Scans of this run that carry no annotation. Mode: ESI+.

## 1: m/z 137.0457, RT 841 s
<mz>110.090 110.134 120.075 137.047</mz>
<i>14 3 5 100</i>

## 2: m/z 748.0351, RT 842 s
<mz>175.976 256.950 317.937 431.946 521.959 541.961 635.969 653.507 655.965 675.985 693.988 727.247</mz>
<i>70 43 5 42 43 28 9 5 62 19 100 8</i>

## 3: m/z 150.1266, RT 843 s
<mz>88.073 132.096 135.107 135.141 150.128</mz>
<i>19 10 19 6 100</i>

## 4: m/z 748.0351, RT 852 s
<mz>238.978 563.961 564.933 655.943 675.971 693.998</mz>
<i>7 5 10 4 15 100</i>

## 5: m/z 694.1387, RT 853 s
<mz>213.056 369.043 412.002 412.977 430.019 506.067 507.069 600.096 694.130</mz>
<i>18 5 8 8 16 14 44 100 68</i>

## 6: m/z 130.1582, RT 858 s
<mz>57.066 71.048 130.160</mz>
<i>20 46 100</i>

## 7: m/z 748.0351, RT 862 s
<mz>92.029 248.909 257.950 275.198 367.986 391.921 407.952 429.940 563.959 592.004 641.338 675.977 676.952 693.970</mz>
<i>100 12 17 30 77 14 16 17 30 5 11 86 41 28</i>

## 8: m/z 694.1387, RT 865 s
<mz>59.045 111.112 450.416 506.045 600.102 694.135</mz>
<i>7 16 6 23 100 93</i>

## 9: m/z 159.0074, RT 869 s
<mz>53.264 64.975</mz>
<i>5 100</i>

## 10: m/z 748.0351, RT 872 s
<mz>255.916 299.916 449.967 504.002 540.570 541.972 561.961 675.960 693.991 746.446 748.028</mz>
<i>42 38 24 6 4 8 36 6 100 10 68</i>

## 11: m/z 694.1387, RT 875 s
<mz>197.031 336.951 506.038 507.050 600.094 694.136</mz>
<i>33 10 68 20 100 97</i>

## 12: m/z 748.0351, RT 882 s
<mz>226.912 243.936 299.921 327.983 367.994 612.023 675.965 693.981 748.027</mz>
<i>11 19 16 5 10 8 8 100 35</i>

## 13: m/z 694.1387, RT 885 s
<mz>199.124 413.025 430.012 600.095 694.143</mz>
<i>41 11 12 100 76</i>

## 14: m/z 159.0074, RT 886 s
<mz>64.982 149.950</mz>
<i>100 6</i>

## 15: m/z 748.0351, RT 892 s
<mz>225.926 230.924 276.975 287.995 326.208 449.949 469.945 484.249 561.953 581.970 675.963 693.979 701.423 748.027</mz>
<i>6 25 21 11 4 12 8 24 11 10 18 47 3 100</i>

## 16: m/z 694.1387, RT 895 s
<mz>96.922 153.066 303.002 343.226 506.055 600.087 601.091 601.326 621.453 692.244 694.144</mz>
<i>6 27 4 21 44 56 4 3 8 10 100</i>

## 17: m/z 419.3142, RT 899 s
<mz>57.070 85.105 149.024 159.025</mz>
<i>23 72 100 14</i>

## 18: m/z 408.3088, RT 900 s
<mz>81.019 81.090 89.062 164.106 250.169</mz>
<i>100 4 26 27 59</i>

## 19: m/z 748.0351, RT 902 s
<mz>133.084 207.047 230.924 337.941 450.052 450.991 561.944 675.964 693.988</mz>
<i>14 29 39 27 8 9 10 26 100</i>

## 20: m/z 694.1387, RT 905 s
<mz>123.044 291.001 363.161 415.007 424.132 506.076 600.102</mz>
<i>7 13 15 26 50 100 99</i>

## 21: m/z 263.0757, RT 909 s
<mz>64.482 130.085 143.029 263.079</mz>
<i>7 8 100 25</i>

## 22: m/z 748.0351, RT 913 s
<mz>409.967 439.979 460.005 469.965 543.956 590.220 675.987 693.986 730.464 731.444 748.034</mz>
<i>6 11 24 30 16 6 37 89 30 6 100</i>

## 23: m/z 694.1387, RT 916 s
<mz>146.992 272.023 274.001 506.048 600.089 620.531 694.146</mz>
<i>3 20 11 53 83 21 100</i>

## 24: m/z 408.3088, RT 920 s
<mz>67.000 81.016 94.020 136.068 178.114 250.167</mz>
<i>75 100 43 10 12 64</i>

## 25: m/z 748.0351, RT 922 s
<mz>92.032 227.925 228.903 245.890 500.006 675.981 694.004 748.034</mz>
<i>49 23 26 5 19 87 100 22</i>

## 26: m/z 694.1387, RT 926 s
<mz>107.916 411.994 476.885 506.055 507.043 539.265 539.423 574.305 575.191 600.080 601.121 694.146</mz>
<i>4 13 6 39 7 52 5 21 3 18 5 100</i>

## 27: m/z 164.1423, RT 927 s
<mz>51.948 89.055 135.103 164.144</mz>
<i>3 19 11 100</i>

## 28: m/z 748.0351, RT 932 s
<mz>175.982 194.002 194.085 367.982 675.967 685.460 693.979 694.165</mz>
<i>17 5 11 30 41 24 100 47</i>

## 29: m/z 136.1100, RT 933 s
<mz>119.033 136.111</mz>
<i>14 100</i>

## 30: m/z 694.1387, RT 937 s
<mz>122.012 136.014 173.130 293.029 336.977 488.027 506.050 507.062 600.092</mz>
<i>34 9 21 20 17 10 7 38 100</i>

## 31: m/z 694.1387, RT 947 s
<mz>51.022 152.031 489.018 506.060 600.103 694.146</mz>
<i>21 24 22 100 54 51</i>

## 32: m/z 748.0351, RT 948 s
<mz>411.923 449.955 460.975 675.974 693.992 729.505</mz>
<i>12 7 9 36 100 5</i>

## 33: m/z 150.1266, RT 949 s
<mz>84.079 88.077 114.084 150.129</mz>
<i>15 5 10 100</i>

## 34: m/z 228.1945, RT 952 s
<mz>95.085 97.064 133.955 149.124 175.141</mz>
<i>100 41 6 61 27</i>

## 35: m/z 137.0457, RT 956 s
<mz>93.074 119.032 119.093 137.045</mz>
<i>59 31 3 100</i>

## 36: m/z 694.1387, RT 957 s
<mz>220.194 319.991 364.143 506.059 506.179 509.037 600.013 600.096 601.097 694.130</mz>
<i>4 4 9 51 5 6 6 100 23 65</i>

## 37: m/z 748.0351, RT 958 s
<mz>158.945 216.954 434.124 500.012 512.303 675.368 675.980 693.990 699.679 713.445</mz>
<i>15 31 7 10 12 28 57 100 13 10</i>

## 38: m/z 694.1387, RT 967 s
<mz>120.861 262.261 413.017 430.047 488.034 506.058 600.090 600.517 600.593 694.137</mz>
<i>4 43 6 4 12 68 47 12 4 100</i>

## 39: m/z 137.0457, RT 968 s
<mz>56.048 66.020</mz>
<i>40 100</i>

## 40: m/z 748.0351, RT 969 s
<mz>87.041 337.929 357.955 440.690 523.900 592.005 655.932 675.951 676.959 693.987 748.040</mz>
<i>6 10 8 7 8 15 5 9 13 100 43</i>

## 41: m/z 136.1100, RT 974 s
<mz>55.030 121.083 136.111</mz>
<i>18 4 100</i>

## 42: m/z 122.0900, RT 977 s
<mz>94.038 95.037 122.089</mz>
<i>2 4 100</i>

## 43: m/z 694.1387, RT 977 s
<mz>81.065 506.054 600.096 600.994 601.109 694.132</mz>
<i>18 86 100 4 9 67</i>

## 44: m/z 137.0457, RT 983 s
<mz>55.062 82.041 137.044</mz>
<i>15 13 100</i>

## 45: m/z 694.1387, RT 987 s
<mz>305.086 412.003 506.047 600.097 694.145</mz>
<i>6 24 26 90 100</i>

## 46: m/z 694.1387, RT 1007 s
<mz>275.988 412.010 506.054 600.108</mz>
<i>16 8 67 100</i>

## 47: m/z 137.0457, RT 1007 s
<mz>119.027 120.075 137.048</mz>
<i>29 4 100</i>

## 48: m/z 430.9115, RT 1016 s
<mz>57.069 64.976 73.042 158.958 159.034 367.256</mz>
<i>100 52 7 36 6 7</i>

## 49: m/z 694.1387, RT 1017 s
<mz>412.000 430.002 506.046 507.030 600.092 601.103 610.674 694.136</mz>
<i>21 5 79 5 66 33 7 100</i>

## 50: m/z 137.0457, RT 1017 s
<mz>55.027 97.072 137.045</mz>
<i>14 8 100</i>

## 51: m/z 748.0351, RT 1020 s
<mz>225.927 561.966 636.310 655.969 675.975 693.988 694.996</mz>
<i>22 16 5 23 41 100 33</i>

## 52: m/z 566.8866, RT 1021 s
<mz>64.975 154.829 158.964 159.022 181.002</mz>
<i>22 6 100 71 10</i>

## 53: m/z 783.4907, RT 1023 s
<mz>80.953 121.050 439.189 495.258 551.355 679.369</mz>
<i>5 100 6 5 13 12</i>

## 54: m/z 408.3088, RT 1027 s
<mz>53.031 108.044 108.103 133.084 150.086 150.179 250.166</mz>
<i>20 70 6 26 100 4 6</i>

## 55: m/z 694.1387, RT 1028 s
<mz>334.017 506.051 507.055 599.373 600.098 694.129</mz>
<i>5 39 8 14 100 57</i>

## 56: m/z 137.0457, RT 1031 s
<mz>109.060 109.122 137.045</mz>
<i>30 3 100</i>

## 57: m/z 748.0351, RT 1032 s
<mz>55.052 329.964 330.015 409.936 431.940 432.883 439.994 523.949 524.082 561.978 589.312 656.001 675.975 693.991 748.028</mz>
<i>61 7 5 22 6 7 24 67 5 53 4 14 74 100 7</i>

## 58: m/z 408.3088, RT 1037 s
<mz>89.058 94.027 122.051 164.104 194.987 206.152 250.170 362.200</mz>
<i>7 100 9 27 24 23 45 11</i>

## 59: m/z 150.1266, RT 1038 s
<mz>135.101 150.125</mz>
<i>22 100</i>

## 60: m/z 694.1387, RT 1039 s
<mz>208.898 214.036 244.945 351.035 506.059 600.103 619.502 694.133</mz>
<i>7 8 43 38 70 86 5 100</i>

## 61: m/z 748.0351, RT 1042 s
<mz>225.930 245.926 297.938 328.010 357.946 409.938 440.969 514.940 592.011 675.967 693.980 748.030</mz>
<i>5 13 12 10 12 12 7 13 15 26 100 32</i>

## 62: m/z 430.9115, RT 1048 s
<mz>64.980 65.099 70.495 78.498 158.960 205.998</mz>
<i>100 15 5 5 38 14</i>

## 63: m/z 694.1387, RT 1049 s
<mz>411.996 506.057 509.240 600.086 601.410 694.134</mz>
<i>5 46 4 86 5 100</i>

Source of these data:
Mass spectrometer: 6530A Q-TOF LC/MS
Preparation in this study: Standards analysed by LC-MS/MS on an Agilent 6530A Q-TOF with collision energies of 10, 20 and 30 eV.
Run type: standard
Material: schizokinen (precursor m/z 421)
Project: Schizokinen and its analogues - MS2 - molecular networking
Repository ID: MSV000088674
